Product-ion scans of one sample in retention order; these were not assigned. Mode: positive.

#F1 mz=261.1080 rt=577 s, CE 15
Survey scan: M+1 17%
strong (>30%): 66.0328 105.0623 117.0647 132.8979 150.8254 173.1001 174.9344 178.0718 181.0916 184.1049

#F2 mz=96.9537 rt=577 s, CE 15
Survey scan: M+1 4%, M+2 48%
strong (>30%): 57.9984 64.1355

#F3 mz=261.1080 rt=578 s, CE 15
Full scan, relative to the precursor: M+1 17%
strong (>30%): 91.0472 101.0490 105.0642 131.0798 151.9122 151.9173 179.9463 181.8995 221.1283 258.0605

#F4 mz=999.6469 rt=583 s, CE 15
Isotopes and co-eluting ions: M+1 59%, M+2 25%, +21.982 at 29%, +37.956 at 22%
strong (>30%): 464.2919
medium (5-30%): 465.2950 466.2941 482.3046 500.3153 999.6471
weak (<5%): 321.2600 339.2698 483.3041

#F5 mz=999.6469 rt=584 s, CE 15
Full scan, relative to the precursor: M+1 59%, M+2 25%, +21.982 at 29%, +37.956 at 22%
strong (>30%): 464.2923
medium (5-30%): 339.2687 465.2954 482.3032 500.3156 999.6443
weak (<5%): 321.2640 466.2873 466.2985 502.2431

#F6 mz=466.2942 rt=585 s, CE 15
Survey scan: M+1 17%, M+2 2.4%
strong (>30%): 126.0153 340.2735 466.2941
medium (5-30%): 105.0628 119.0790 128.0115 133.0943 215.1750 322.2617 339.2718

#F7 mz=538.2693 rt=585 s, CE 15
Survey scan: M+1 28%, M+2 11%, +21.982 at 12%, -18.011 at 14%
strong (>30%): 502.2425 520.2577 538.2673
medium (5-30%): 413.2496 503.2428 504.2395 521.2670
weak (<5%): 163.9714 248.0254 414.2605

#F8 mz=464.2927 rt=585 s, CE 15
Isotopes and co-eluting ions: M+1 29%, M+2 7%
strong (>30%): 339.2700 464.2924
medium (5-30%): 119.0786 126.0153 147.1113 159.1105 211.1441 215.1754 321.2587 340.2731

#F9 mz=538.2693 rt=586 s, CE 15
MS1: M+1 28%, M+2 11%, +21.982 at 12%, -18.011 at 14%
strong (>30%): 502.2408 503.2465 520.2593 538.2664
medium (5-30%): 413.2505 485.2408 504.2391 520.2491 521.2589
weak (<5%): 414.2580

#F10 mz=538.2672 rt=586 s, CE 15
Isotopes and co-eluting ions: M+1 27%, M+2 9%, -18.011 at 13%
strong (>30%): 502.2414 520.2637 538.2659
medium (5-30%): 413.2481 503.2430 504.2298 504.2477 521.2572
weak (<5%): 521.2463 522.2589

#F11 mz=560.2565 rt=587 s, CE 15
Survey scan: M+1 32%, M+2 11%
strong (>30%): 560.2565
medium (5-30%): 520.2529 521.2504
weak (<5%): 449.4734 470.7933 486.2582 502.2437 503.2443 504.2674 522.2982

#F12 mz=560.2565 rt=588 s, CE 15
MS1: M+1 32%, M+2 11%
strong (>30%): 520.2565 560.2578
medium (5-30%): 423.9863 470.0460 486.2599 502.2404 503.2240 520.2474 521.2558 522.2905

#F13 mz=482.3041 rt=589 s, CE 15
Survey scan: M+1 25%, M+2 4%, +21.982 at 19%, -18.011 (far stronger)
strong (>30%): 203.1743 215.1764 387.0862 464.2923 465.2914 482.3017
medium (5-30%): 175.1087 257.1931 339.2678 358.2885

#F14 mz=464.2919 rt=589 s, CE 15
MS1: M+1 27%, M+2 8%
strong (>30%): 464.2923
medium (5-30%): 119.0786 126.0153 133.0940 145.0959 215.1764 225.1625 321.2583 339.2700 339.2758

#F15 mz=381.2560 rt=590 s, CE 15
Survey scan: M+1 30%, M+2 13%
strong (>30%): 240.2275 241.2300 353.2173 381.2530 381.2614
medium (5-30%): 95.0782 111.9750 257.1878 330.6566 339.2408

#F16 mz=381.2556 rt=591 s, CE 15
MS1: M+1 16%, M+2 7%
strong (>30%): 240.2303 381.2530
medium (5-30%): 105.0622 145.0990 200.8462 235.9673 282.8372 299.2055 357.8050 365.3025

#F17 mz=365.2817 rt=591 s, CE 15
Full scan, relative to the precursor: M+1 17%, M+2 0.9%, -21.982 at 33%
strong (>30%): 240.2304 262.2158 307.2673 307.2740
medium (5-30%): 126.0468 262.2063 263.2172 309.2757 321.1454 365.2788

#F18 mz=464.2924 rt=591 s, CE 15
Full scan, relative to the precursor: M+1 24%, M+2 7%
strong (>30%): 464.2926
medium (5-30%): 119.0798 126.0153 135.1095 145.0956 147.1116 159.1121 321.2611 339.2696 340.2742

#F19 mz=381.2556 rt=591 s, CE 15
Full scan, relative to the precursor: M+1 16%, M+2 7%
strong (>30%): 240.2312 323.2519 381.2533
medium (5-30%): 109.0929 188.9310 194.1226 196.0388 261.0572 323.1238 325.2536

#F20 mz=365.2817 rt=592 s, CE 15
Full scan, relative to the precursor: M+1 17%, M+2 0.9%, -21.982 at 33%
strong (>30%): 240.2277 262.2146 307.2676 307.2732 365.2813
medium (5-30%): 190.0804 241.2331 309.2792 321.1479 326.1458

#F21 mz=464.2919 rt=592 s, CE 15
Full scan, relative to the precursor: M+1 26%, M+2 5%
strong (>30%): 339.2690 464.2917
medium (5-30%): 119.0777 126.0154 159.1106 187.1438 208.0589 211.1436 215.1750 321.2578

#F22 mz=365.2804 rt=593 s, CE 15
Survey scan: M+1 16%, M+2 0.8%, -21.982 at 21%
strong (>30%): 118.9285 240.2286 240.2365 251.0284 262.0249 262.2131 307.2686 308.2776 308.9638 365.2818

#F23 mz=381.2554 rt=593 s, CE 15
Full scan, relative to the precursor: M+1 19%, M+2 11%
strong (>30%): 240.2308 323.2516 381.2564
medium (5-30%): 147.0043 191.1033 208.0599 234.9326 257.1904 259.1922 336.0372

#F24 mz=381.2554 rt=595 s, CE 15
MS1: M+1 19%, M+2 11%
strong (>30%): 105.0632 110.9686 161.1266 205.1187 219.1146 226.8112 241.1192 259.2075 269.2965 323.2486

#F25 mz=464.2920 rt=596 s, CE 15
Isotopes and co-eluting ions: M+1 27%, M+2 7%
strong (>30%): 126.0142 321.2575 339.2682 464.2928
medium (5-30%): 133.0942 159.1093 201.1596 208.0604 211.1443 215.1765

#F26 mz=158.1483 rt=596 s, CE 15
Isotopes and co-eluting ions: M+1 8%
strong (>30%): 102.0825 147.0639 158.1488

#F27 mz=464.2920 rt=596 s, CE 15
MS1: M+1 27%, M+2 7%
strong (>30%): 339.2711 464.2906
medium (5-30%): 126.0149 133.0945 145.0942 147.1094 157.0941 159.1123 208.0578 340.2731

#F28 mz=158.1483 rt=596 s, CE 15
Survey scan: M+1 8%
strong (>30%): 158.1489

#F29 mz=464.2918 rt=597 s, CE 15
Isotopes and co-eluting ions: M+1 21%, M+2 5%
strong (>30%): 126.0148 464.2903
medium (5-30%): 145.0956 161.1270 171.1127 215.1760 229.1921 321.2594 322.2593 339.2687

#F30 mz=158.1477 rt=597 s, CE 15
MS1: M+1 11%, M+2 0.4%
strong (>30%): 90.0483 102.0814 104.0426 107.0575 112.0868 140.9665 145.0507

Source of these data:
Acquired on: Waters SYNAPT G2-S
